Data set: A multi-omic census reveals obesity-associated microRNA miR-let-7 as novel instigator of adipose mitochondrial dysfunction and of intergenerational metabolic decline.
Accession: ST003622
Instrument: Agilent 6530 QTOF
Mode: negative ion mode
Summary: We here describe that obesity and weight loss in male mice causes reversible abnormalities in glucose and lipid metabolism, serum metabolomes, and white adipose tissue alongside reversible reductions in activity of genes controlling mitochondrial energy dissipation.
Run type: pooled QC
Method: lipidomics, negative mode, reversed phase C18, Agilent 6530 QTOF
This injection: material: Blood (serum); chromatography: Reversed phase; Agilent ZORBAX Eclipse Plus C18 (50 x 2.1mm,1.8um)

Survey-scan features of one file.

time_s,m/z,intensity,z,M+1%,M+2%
194,340.207,1.5e3,-,-,-
194,1211.719,1.4e3,1,67,-
194,225.008,1.4e3,-,-,-
194,171.095,1.2e3,-,-,-
194,679.435,1.1e3,-,-,-
194,403.125,1.1e3,-,-,-
194,431.241,2.3e3,-,-,-
194,609.477,1.7e3,-,-,-
194,503.214,1.6e3,-,-,-
194,461.358,1.6e3,-,-,-
194,715.475,1.5e3,-,-,-
194,1071.485,1.2e3,-,-,-
195,691.263,3.3e3,-,-,-
195,431.236,2.6e3,-,-,-
195,513.246,1.7e3,-,-,-
195,773.264,1.6e3,1,48,-
195,806.556,1.1e3,-,-,-
196,647.416,2.2e3,1,46,-
196,767.249,2.0e3,-,-,-
196,791.492,1.3e3,1,74,-
196,154.999,1.2e3,-,-,-
196,449.359,1.1e3,-,-,-
196,319.229,1.3e3,-,-,-
196,849.250,1.3e3,-,-,-
196,359.000,1.2e3,-,-,-
197,597.385,1.9e3,-,-,-
198,309.177,2.4e3,-,-,-
198,283.031,1.6e3,-,-,-
198,138.019,1.2e3,-,-,-
198,373.017,1.1e3,-,-,-
198,634.469,2.3e3,1,54,-
198,209.004,1.2e3,-,-,-
198,632.452,1.1e3,-,-,-
199,421.155,2.7e3,-,-,-
199,197.048,1.5e3,-,-,-
199,361.234,1.1e3,-,-,-
200,113.071,2.3e3,-,-,-
200,437.267,1.9e3,-,-,-
200,255.358,1.6e3,-,-,-
200,849.532,1.2e3,1,44,-
200,976.503,1.1e3,-,-,-
200,340.128,1.1e3,-,-,-
200,544.383,2.4e3,1,44,-
200,441.254,1.3e3,-,-,-
200,536.385,1.2e3,-,-,-
201,421.158,2.7e3,-,-,-
201,592.445,2.1e3,-,-,-
201,496.370,1.2e3,-,-,-
201,225.004,1.8e3,-,-,-
201,423.148,1.5e3,-,-,-
202,607.422,2.8e3,1,43,-
202,309.178,2.3e3,-,-,-
202,731.471,1.8e3,1,56,-
202,446.202,2.5e3,-,-,-
202,642.437,1.9e3,1,52,-
202,790.563,1.6e3,1,64,-
202,433.253,1.5e3,-,-,-
202,181.071,1.5e3,-,-,-
203,197.052,1.7e3,-,-,-
203,221.005,1.2e3,-,-,-
203,202.030,1.1e3,-,-,-
203,351.250,3.3e3,-,-,-
203,495.265,1.7e3,1,39,-
204,671.450,2.5e3,-,-,-
204,672.450,1.9e3,1,38,-
204,333.275,1.7e3,-,-,-
204,747.468,1.7e3,-,-,-
204,219.008,1.1e3,-,-,-
204,335.031,1.1e3,-,-,-
205,155.002,1.5e3,-,-,-
206,423.142,1.2e3,-,-,-
206,255.362,1.2e3,-,-,-
206,171.098,1.2e3,-,-,-
206,269.087,1.1e3,-,-,-
206,471.274,1.9e3,-,-,-
206,373.014,1.5e3,-,-,-
206,158.938,1.3e3,-,-,-
207,686.463,2.9e3,-,-,-
207,101.002,2.2e3,-,-,-
207,638.438,2.7e3,1,44,-
207,614.442,1.3e3,-,-,-
208,423.147,1.8e3,-,-,-
208,719.148,1.6e3,1,65,82
208,538.997,1.6e3,-,-,-
208,155.003,1.6e3,-,-,-
208,225.061,3.2e3,-,-,-
208,373.012,1.4e3,-,-,-
208,1002.522,1.3e3,1,72,-
208,475.209,1.1e3,-,-,-
209,341.112,1.9e3,-,-,-
209,422.141,1.7e3,-,-,-
209,283.035,1.4e3,-,-,-
209,146.971,1.2e3,-,-,-
209,369.300,1.1e3,-,-,-
210,374.993,1.5e3,-,-,-
210,455.011,1.1e3,-,-,-
210,687.456,2.1e3,1,43,-
210,195.085,1.2e3,-,-,-
211,664.454,1.5e3,1,43,-
211,390.285,1.1e3,-,-,-
211,957.970,1.8e3,-,-,-
211,305.224,1.5e3,-,-,-
211,423.146,1.3e3,-,-,-
211,684.891,1.2e3,2,73,-
212,138.019,1.3e3,-,-,-
212,621.433,1.2e3,-,-,-
212,475.213,1.1e3,-,-,-
212,703.443,1.4e3,1,47,-
212,848.562,1.2e3,-,-,-
213,738.457,1.6e3,1,51,-
213,377.265,1.4e3,-,-,-
213,659.433,1.5e3,-,-,-
213,710.429,1.3e3,-,-,-
214,849.569,1.5e3,1,50,-
214,359.003,1.1e3,-,-,-
214,628.446,1.7e3,-,-,-
215,627.424,2.2e3,-,-,-
215,101.000,2.2e3,-,-,-
215,305.219,1.7e3,-,-,-
216,217.121,1.8e3,-,-,-
216,233.029,1.6e3,-,-,-
216,978.524,1.2e3,-,-,-
216,158.938,1.4e3,-,-,-
216,609.434,1.3e3,1,58,-
216,710.424,1.1e3,-,-,-
216,255.362,1.1e3,-,-,-
217,628.456,1.6e3,1,39,-
217,277.182,1.5e3,-,-,-
218,320.999,1.1e3,-,-,-
218,300.010,1.4e3,-,-,-
219,630.474,2.9e3,1,46,21
219,223.140,1.3e3,-,-,-
220,499.171,2.9e3,1,30,-
220,113.070,2.8e3,-,-,-
220,423.312,2.0e3,1,35,-
220,423.150,1.4e3,-,-,-
220,340.123,1.1e3,-,-,-
220,225.008,1.6e3,-,-,-
220,341.112,1.7e3,-,-,-
220,195.086,1.1e3,-,-,-
221,401.135,1.3e3,-,-,-
221,317.285,1.3e3,-,-,-
221,383.312,1.2e3,-,-,-
221,239.087,2.6e3,-,-,-
221,792.541,1.8e3,1,57,-
221,383.317,1.1e3,-,-,-
222,209.004,1.7e3,-,-,-
222,283.034,1.6e3,-,-,-
222,373.016,1.2e3,-,-,-
222,433.253,1.1e3,-,-,-
222,306.026,2.3e3,-,-,-
222,693.280,2.2e3,1,39,-
222,340.126,1.6e3,-,-,-
223,381.238,2.4e3,1,35,-
223,677.434,2.1e3,1,57,-
223,769.261,1.7e3,-,-,-
223,835.527,1.6e3,1,53,-
223,277.186,1.6e3,-,-,-
223,669.457,1.5e3,-,-,-
223,341.219,1.5e3,-,-,-
223,425.283,1.4e3,-,-,-
223,515.258,1.3e3,-,-,-
223,753.522,2.7e3,1,50,-
223,687.261,2.6e3,1,41,-
223,368.243,2.3e3,-,-,-
223,351.250,1.8e3,-,-,-
223,395.276,1.6e3,-,-,-
223,463.243,1.6e3,-,-,-
223,155.000,1.5e3,-,-,-
223,181.071,1.4e3,-,-,-
223,775.281,1.4e3,-,-,-
223,851.273,1.3e3,1,51,-
223,613.464,1.2e3,-,-,-
223,602.462,1.1e3,-,-,-
223,379.253,1.1e3,-,-,-
224,605.259,2.9e3,1,31,-
224,501.241,1.9e3,-,-,-
224,851.262,1.4e3,1,46,-
224,388.029,1.3e3,-,-,-
224,835.534,1.3e3,-,-,-
224,423.141,1.3e3,-,-,-
224,277.182,1.9e3,-,-,-
224,831.509,1.3e3,1,54,-
224,420.241,1.1e3,-,-,-
225,612.465,2.7e3,-,-,-
225,533.309,2.0e3,-,-,-
225,358.995,1.4e3,-,-,-
225,179.058,1.4e3,-,-,-
226,239.056,1.5e3,-,-,-
226,223.138,1.5e3,-,-,-
226,583.397,1.2e3,-,-,-
226,425.303,3.2e3,-,-,-
226,253.030,1.4e3,-,-,-
227,333.278,2.8e3,1,23,-
227,423.147,1.6e3,-,-,-
227,150.999,1.5e3,-,-,-
227,1004.540,1.4e3,-,-,-
227,645.506,2.8e3,1,47,-
227,855.505,1.9e3,1,46,-
227,456.994,1.6e3,-,-,-
